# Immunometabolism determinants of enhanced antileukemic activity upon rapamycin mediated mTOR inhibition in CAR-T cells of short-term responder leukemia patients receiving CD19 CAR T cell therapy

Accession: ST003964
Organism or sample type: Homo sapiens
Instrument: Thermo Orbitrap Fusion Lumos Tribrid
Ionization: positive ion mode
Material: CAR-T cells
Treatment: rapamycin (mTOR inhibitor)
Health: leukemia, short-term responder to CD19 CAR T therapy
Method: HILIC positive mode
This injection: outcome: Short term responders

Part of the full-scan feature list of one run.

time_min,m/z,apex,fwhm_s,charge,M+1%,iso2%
9.76,118.0917,1.9e5,3,-,-,-
9.76,118.0909,1.8e5,5,-,-,-
9.77,119.0896,1.2e6,5,1,8,-
9.77,95.0604,3.0e5,59,-,-,-
9.78,130.1590,4.4e5,5,-,-,-
9.79,284.0991,3.6e5,5,1,14,-
9.79,152.0567,3.1e5,4,-,-,-
9.79,88.0757,2.7e5,7,-,-,-
9.79,217.1048,1.4e5,9,-,-,-
9.80,291.0624,8.7e5,6,1,8,6
9.80,122.0812,5.3e5,4,-,-,-
9.80,147.0765,3.7e5,16,-,-,-
9.80,306.0811,3.0e5,5,-,-,-
9.80,162.9070,2.2e5,8,-,-,-
9.80,435.1624,1.5e5,8,-,-,-
9.81,313.0442,5.3e5,6,1,11,-
9.81,101.0710,3.7e5,10,-,-,-
9.81,141.0053,1.2e5,9,-,-,-
9.81,80.9478,1.2e5,8,-,-,-
9.82,241.0854,3.1e5,7,-,-,-
9.82,210.9931,2.7e5,66,-,-,-
9.83,102.1277,1.1e6,15,-,-,-
9.83,125.1073,6.8e5,9,1,9,-
9.83,200.0231,6.3e5,26,-,-,-
9.83,124.0869,6.2e5,6,1,9,-
9.83,89.0346,3.7e5,5,-,-,-
9.83,86.9086,3.5e5,2,-,-,-
9.83,180.9785,2.2e5,6,-,-,-
9.83,131.1179,1.2e5,16,-,-,-
9.83,164.0070,1.2e5,12,-,-,-
9.84,83.0604,1.4e6,9,-,-,-
9.84,84.9113,9.3e5,3,-,-,-
9.84,329.0181,3.3e5,3,-,-,-
9.84,104.9923,1.3e5,7,-,-,-
9.85,81.0447,5.6e5,7,-,-,-
9.85,307.0362,3.9e5,3,1,11,-
9.85,96.9218,1.4e5,3,-,-,-
9.85,100.0869,4.0e5,25,-,-,-
9.85,344.9918,3.6e5,4,-,-,-
9.85,160.9014,3.1e5,3,-,-,-
9.85,227.0276,1.4e5,3,-,-,-
9.86,94.9296,6.7e5,2,-,-,-
9.86,79.9895,2.5e5,2,-,-,-
9.86,145.1084,1.3e5,2,-,-,-
9.87,122.0713,7.8e5,3,-,-,-
9.87,233.0789,6.1e5,9,-,-,-
9.87,144.0478,3.1e5,2,-,-,-
9.87,277.1048,2.3e5,9,-,-,-
9.88,243.0014,1.1e6,6,1,8,-
9.88,294.9295,8.0e5,9,-,-,-
9.88,94.9295,7.1e5,3,-,-,-
9.88,189.0524,3.0e5,8,-,-,-
9.88,278.9544,1.7e5,27,-,-,-
9.88,300.9464,1.3e5,2,-,-,-
9.89,112.8957,1.1e6,6,-,-,-
9.89,156.0785,5.7e5,6,-,-,-
9.89,438.9554,2.5e5,5,-,-,-
9.89,410.8791,1.7e5,6,-,-,-
9.89,433.8460,1.5e5,5,-,-,-
9.89,486.8378,1.3e5,5,-,-,-
9.89,192.9066,1.2e5,7,-,-,-
9.90,83.0603,1.1e6,3,-,-,-
9.90,140.9363,8.3e5,5,-,-,-
9.90,308.8500,7.0e5,6,-,-,-
9.90,310.8476,5.1e5,6,-,-,-
9.90,114.8929,3.8e5,12,-,-,-
9.90,504.8036,2.8e5,5,-,-,-
9.90,412.8760,1.5e5,4,-,-,-
9.90,684.7860,1.4e5,3,-,-,-
9.90,164.9350,1.4e5,5,-,-,-
9.90,708.8280,1.3e5,4,-,-,-
9.91,532.8449,1.3e6,3,1,8,-
9.91,79.9897,1.2e6,4,-,-,-
9.91,512.8740,1.1e6,5,-,-,-
9.91,434.8678,1.1e6,3,-,-,-
9.91,122.9245,1.0e6,5,-,-,-
9.91,208.0137,8.7e5,6,-,-,-
9.91,392.9064,8.5e5,6,-,-,-
9.91,416.8557,8.3e5,3,-,-,-
9.91,514.8322,7.1e5,3,-,-,-
9.91,372.8293,6.5e5,6,-,-,-
9.91,822.7784,5.5e5,3,-,-,-
9.91,222.8998,4.4e5,3,-,-,-
9.91,824.7770,4.4e5,3,-,-,-
9.91,612.8090,4.3e5,3,-,-,-
9.91,470.8059,3.9e5,5,-,-,-
9.91,514.8721,3.7e5,5,-,-,-
9.91,305.9908,2.9e5,5,-,-,-
9.91,516.8308,2.8e5,3,-,-,-
9.91,490.8832,2.8e5,5,-,-,-
9.91,178.2872,2.7e5,3,-,-,-
9.91,728.7986,2.4e5,2,-,-,-
9.91,418.8539,2.3e5,3,-,-,-
9.91,83.2229,2.3e5,3,-,-,-
9.91,335.8687,2.3e5,6,-,-,-
9.91,394.9044,2.2e5,6,-,-,-
9.91,83.2244,2.0e5,3,-,-,-
9.91,340.9784,1.9e5,6,-,-,-
9.91,506.8009,1.8e5,5,-,-,-
9.91,244.9994,1.7e5,6,-,-,-
9.91,322.8749,1.7e5,3,-,-,-
9.91,408.8247,1.5e5,3,-,-,-
9.91,666.7604,1.5e5,5,-,-,-
9.91,375.0980,1.5e5,5,-,-,-
9.91,96.9253,1.4e5,5,-,-,-
9.91,330.7880,1.4e5,7,-,-,-
9.91,588.8601,1.4e5,5,-,-,-
9.91,137.9403,1.3e5,5,-,-,-
9.91,152.9350,1.3e5,3,-,-,-
9.91,531.8263,1.2e5,4,-,-,-
9.92,630.8221,7.8e5,3,-,-,-
9.92,610.8510,4.8e5,5,-,-,-
9.92,312.9024,4.1e5,6,-,-,-
9.92,406.8270,2.8e5,5,-,-,-
9.92,403.9678,2.6e5,5,-,-,-
9.92,614.8073,2.6e5,3,-,-,-
9.92,612.8501,2.6e5,3,-,-,-
9.92,292.8819,2.2e5,5,-,-,-
9.92,124.9226,1.9e5,3,-,-,-
9.92,602.7805,1.8e5,5,-,-,-
9.92,501.9451,1.5e5,4,-,-,-
9.92,81.9878,1.5e5,5,-,-,-
9.92,166.9507,1.3e5,5,-,-,-
9.92,453.1673,1.2e5,6,-,-,-
9.92,77.9263,1.2e5,5,-,-,-
9.92,180.8718,1.2e5,5,-,-,-
9.92,472.8045,1.1e5,5,-,-,-
9.93,318.9185,9.8e5,5,-,-,-
9.93,290.8839,7.1e5,6,-,-,-
9.93,132.1019,5.1e5,6,-,-,-
9.93,237.8916,2.5e5,8,-,-,-
9.93,374.8273,2.5e5,6,-,-,-
9.93,302.9045,1.7e5,5,-,-,-
9.93,371.1012,1.7e5,34,-,-,-
9.93,210.0119,1.5e5,5,-,-,-
9.93,178.9508,1.2e5,4,-,-,-
9.94,156.0421,9.3e5,6,-,-,-
9.94,178.8735,5.4e5,9,-,-,-
9.94,261.0306,4.1e5,7,-,-,-
9.94,212.8518,2.4e5,10,-,-,-
9.94,298.9866,2.1e5,5,-,-,-
9.94,314.8983,1.8e5,6,-,-,-
9.94,96.9277,1.6e5,11,-,-,-
9.94,296.9277,1.5e5,13,-,-,-
9.95,120.9662,2.0e5,9,-,-,-
9.95,376.9309,1.2e5,13,-,-,-
9.95,365.9202,1.1e5,5,-,-,-
9.96,132.1019,7.2e5,4,1,9,-
9.96,223.0748,5.2e5,5,-,-,-
9.96,232.8109,3.0e5,12,-,-,-
9.96,196.9523,2.2e5,16,-,-,-
9.96,484.7939,1.3e5,3,-,-,-
9.96,386.8170,1.2e5,4,-,-,-
9.97,164.1281,1.8e5,10,-,-,-
9.97,356.8551,1.1e5,4,-,-,-
9.98,94.9296,6.9e5,5,-,-,-
9.98,124.0869,5.2e5,4,-,-,-
9.99,112.8957,7.9e5,10,-,-,-
9.99,100.0869,4.2e5,8,-,-,-
9.99,274.9099,1.3e5,5,-,-,-
10.00,194.8549,3.0e5,13,-,-,-
10.00,176.1394,1.8e5,16,-,-,-
10.01,181.0334,6.7e5,27,1,5,-
10.01,160.9014,5.6e5,10,-,-,-
10.01,122.0964,2.4e5,26,-,-,-
10.02,102.1277,9.4e5,10,-,-,-
10.02,130.1590,4.1e5,2,-,-,-
10.02,139.9147,2.8e5,14,-,-,-
10.02,122.0812,1.8e5,5,-,-,-
10.03,88.0757,2.6e5,2,-,-,-
10.03,89.0345,2.0e5,5,-,-,-
10.03,202.2166,2.0e5,29,-,-,-
10.06,124.0869,5.9e5,5,-,-,-
10.06,164.0069,1.2e5,17,-,-,-
10.07,160.1081,3.9e5,8,1,8,-
10.07,162.0087,2.6e5,26,-,-,-
10.07,119.0896,1.6e5,15,-,-,-
10.08,100.0869,3.6e5,8,-,-,-
10.08,119.1260,1.7e5,29,-,-,-
10.09,89.0346,3.5e5,11,-,-,-
10.09,139.1230,2.2e5,28,-,-,-
10.09,144.9275,1.9e5,14,-,-,-
10.10,81.0447,5.3e5,13,1,6,-
10.11,130.1590,4.5e5,5,-,-,-
10.11,88.0757,4.0e5,5,-,-,-
10.12,178.8810,1.3e5,17,-,-,-
10.14,179.0486,1.9e5,7,-,-,-
10.14,96.9218,1.3e5,21,-,-,-
10.15,130.1590,4.8e5,2,-,-,-
10.15,97.0760,2.3e5,22,-,-,-
10.15,158.1288,2.2e5,6,-,-,-
10.15,92.0369,2.0e5,26,-,-,-
10.15,136.0618,1.2e5,14,-,-,-
10.16,122.0812,5.2e5,9,-,-,-
10.16,88.0757,3.7e5,4,-,-,-
10.17,363.1697,1.7e5,8,-,-,-
10.18,102.1277,9.6e5,17,-,-,-
10.18,147.0764,6.7e5,22,-,-,-
10.18,81.0447,5.6e5,3,-,-,-
10.18,130.1590,5.0e5,11,-,-,-
